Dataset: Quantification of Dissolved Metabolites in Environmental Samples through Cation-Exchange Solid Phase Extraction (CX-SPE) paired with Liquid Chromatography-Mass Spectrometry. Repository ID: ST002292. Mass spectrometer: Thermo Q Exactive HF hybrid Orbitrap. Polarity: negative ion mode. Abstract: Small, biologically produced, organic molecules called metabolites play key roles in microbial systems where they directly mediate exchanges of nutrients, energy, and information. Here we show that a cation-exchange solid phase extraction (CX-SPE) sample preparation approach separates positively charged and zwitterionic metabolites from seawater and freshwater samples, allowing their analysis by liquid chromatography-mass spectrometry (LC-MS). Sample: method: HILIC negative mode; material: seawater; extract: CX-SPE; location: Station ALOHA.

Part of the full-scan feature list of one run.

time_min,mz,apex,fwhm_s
6.54,115.050,4.5e4,12
6.56,114.935,3.2e5,7
6.56,355.099,1.5e5,49
6.56,168.030,4.4e4,68
6.56,243.088,4.4e4,52
6.57,232.925,1.2e5,28
6.57,117.055,8.0e4,37
6.57,229.063,7.3e4,46
6.57,127.076,5.5e4,14
6.57,99.044,4.6e4,32
6.57,228.205,4.3e4,10
6.59,184.001,6.5e4,14
6.59,149.986,4.6e4,33
6.59,250.145,4.4e4,9
6.60,167.053,1.4e5,5
6.60,61.017,1.1e5,10
6.60,286.913,8.2e4,29
6.60,312.012,6.1e4,40
6.60,207.050,4.7e4,14
6.62,115.029,4.4e4,7
6.64,82.029,3.4e5,16
6.64,111.055,2.3e5,4
6.64,65.997,1.9e5,15
6.64,138.066,1.8e5,4
6.64,161.083,1.1e5,23
6.64,156.066,7.0e4,124
6.64,167.001,5.6e4,11
6.64,158.072,5.4e4,11
6.64,108.039,5.0e4,9
6.64,139.051,4.2e4,7
6.67,139.998,9.9e4,12
6.68,167.053,1.6e5,8
6.68,152.002,9.2e4,11
6.68,212.131,7.2e4,7
6.70,104.024,7.2e4,23
6.70,79.029,7.0e4,8
6.70,212.876,4.9e4,9
6.71,61.017,1.6e5,8
6.71,61.036,7.2e4,12
6.71,200.055,4.9e4,7
6.73,66.009,2.5e5,15
6.73,123.019,6.6e4,9
6.73,148.062,6.3e4,9
6.73,257.961,5.3e4,14
6.73,122.071,5.2e4,22
6.73,84.044,4.6e4,25
6.73,188.057,4.5e4,9
6.74,133.051,3.3e5,7
6.74,131.035,3.1e5,4
6.74,159.067,2.8e5,11
6.74,110.035,2.5e5,15
6.74,147.067,2.2e5,10
6.74,186.078,2.2e5,11
6.74,78.966,1.9e5,293
6.74,90.009,1.7e5,12
6.74,121.040,1.1e5,10
6.74,190.073,1.1e5,8
6.74,69.008,9.9e4,12
6.74,61.027,8.4e4,33
6.74,88.987,8.3e4,22
6.74,200.736,6.5e4,7
6.74,283.985,6.3e4,13
6.74,82.960,4.8e4,38
6.76,122.035,3.0e5,6
6.76,144.056,1.8e5,9
6.76,108.019,1.7e5,11
6.76,135.067,1.5e5,15
6.76,162.078,1.5e5,19
6.76,134.071,1.3e5,17
6.76,123.067,1.2e5,19
6.76,135.030,9.2e4,17
6.76,61.027,8.7e4,24
6.76,225.089,7.5e4,21
6.76,164.046,6.6e4,30
6.76,94.040,5.8e4,32
6.76,215.093,5.1e4,6
6.76,61.005,4.8e4,27
6.78,114.935,3.2e5,13
6.78,189.491,2.7e5,20
6.78,61.115,1.9e5,7
6.78,422.995,1.7e5,8
6.78,136.039,1.2e5,9
6.78,118.029,1.1e5,9
6.78,451.946,1.1e5,6
6.78,304.203,8.3e4,13
6.78,199.097,7.8e4,63
6.78,155.988,7.7e4,11
6.79,373.968,2.6e5,12
6.79,389.047,1.4e5,13
6.79,261.977,1.4e5,12
6.79,119.034,1.3e5,23
6.79,401.012,1.2e5,7
6.79,459.066,1.0e5,8
6.79,227.152,8.2e4,27
6.79,212.018,7.3e4,91
6.79,178.054,6.4e4,54
6.79,304.193,5.2e4,14
6.79,622.179,4.9e4,11
6.79,670.155,4.6e4,5
6.81,167.053,1.5e5,16
6.81,156.996,1.1e5,14
6.81,183.526,7.7e4,21
6.81,181.991,6.2e4,14
6.81,237.958,4.8e4,8
6.81,129.030,4.7e4,22
6.82,260.130,4.4e4,27
6.82,269.104,4.4e4,21
6.84,160.062,1.1e5,15
6.84,134.894,6.2e4,26
6.84,167.836,5.8e4,20
6.86,61.115,1.3e5,25
6.86,169.834,5.9e4,22
6.86,166.014,5.7e4,36
6.86,149.986,4.3e4,39
6.87,202.991,1.9e5,17
6.87,225.113,4.9e4,12
6.87,257.240,4.6e4,58
6.89,123.055,3.2e5,11
6.89,150.067,3.2e5,7
6.89,147.067,3.0e5,4
6.89,175.062,2.7e5,4
6.89,93.008,2.2e5,4
6.89,162.067,1.9e5,4
6.89,198.078,1.9e5,4
6.89,116.024,1.8e5,5
6.89,149.046,1.8e5,7
6.89,173.083,1.8e5,10
6.89,189.078,1.7e5,7
6.89,146.072,1.6e5,10
6.89,189.002,1.5e5,11
6.89,216.089,1.5e5,6
6.89,202.073,1.3e5,13
6.89,146.035,1.3e5,5
6.89,89.013,1.3e5,9
6.89,200.094,1.3e5,8
6.89,122.967,1.2e5,6
6.89,160.051,1.2e5,7
6.89,174.078,1.2e5,14
6.89,210.079,1.2e5,7
6.89,119.061,1.1e5,19
6.89,133.040,1.0e5,13
6.89,119.024,1.0e5,9
6.89,158.046,8.6e4,8
6.89,152.046,7.8e4,19
6.89,191.057,7.7e4,9
6.89,191.094,7.2e4,30
6.89,240.516,6.9e4,16
6.89,158.072,6.6e4,5
6.89,231.034,6.2e4,6
6.89,155.035,6.1e4,9
6.89,151.062,5.8e4,18
6.89,148.062,5.8e4,13
6.89,93.045,5.5e4,18
6.89,284.980,5.3e4,19
6.89,204.089,5.3e4,16
6.89,98.035,5.0e4,20
6.89,179.057,4.8e4,8
6.89,78.973,4.3e4,67
6.90,227.148,5.8e4,10
6.92,258.044,1.1e5,12
6.92,189.981,7.8e4,10
6.92,379.138,4.8e4,35
6.92,158.126,4.5e4,18
6.93,131.009,6.1e4,10
6.95,114.935,3.1e5,7
6.95,146.055,6.0e4,5
6.95,183.991,5.4e4,11
6.95,76.987,5.3e4,10
6.95,178.062,4.6e4,7
6.95,79.029,4.3e4,9
6.96,421.170,5.7e4,7
6.98,161.045,2.0e5,14
6.98,107.060,8.6e4,10
6.98,266.068,8.4e4,12
6.98,61.036,6.2e4,14
6.98,94.962,4.8e4,67
7.01,122.035,1.3e5,6
7.01,215.129,9.4e4,13
7.01,371.220,5.5e4,22
7.01,184.001,4.9e4,14
7.03,191.009,1.1e5,9
7.04,117.055,4.4e4,43
7.04,87.019,4.4e4,54
7.06,238.036,1.2e5,11
7.06,113.060,4.8e4,28
7.07,197.999,2.4e5,12
7.07,185.105,6.8e4,19
7.07,164.002,5.1e4,12
7.09,107.043,2.1e5,9
7.09,136.991,1.3e5,76
7.09,164.035,1.2e5,33
7.09,212.133,6.9e4,46
7.09,94.996,4.5e4,25
7.15,87.008,1.7e5,99
7.15,61.027,6.8e4,14
7.15,194.046,4.8e4,13
7.15,167.002,4.4e4,12
7.15,326.188,4.2e4,14
7.17,133.051,2.2e5,12
7.17,160.062,5.2e4,12
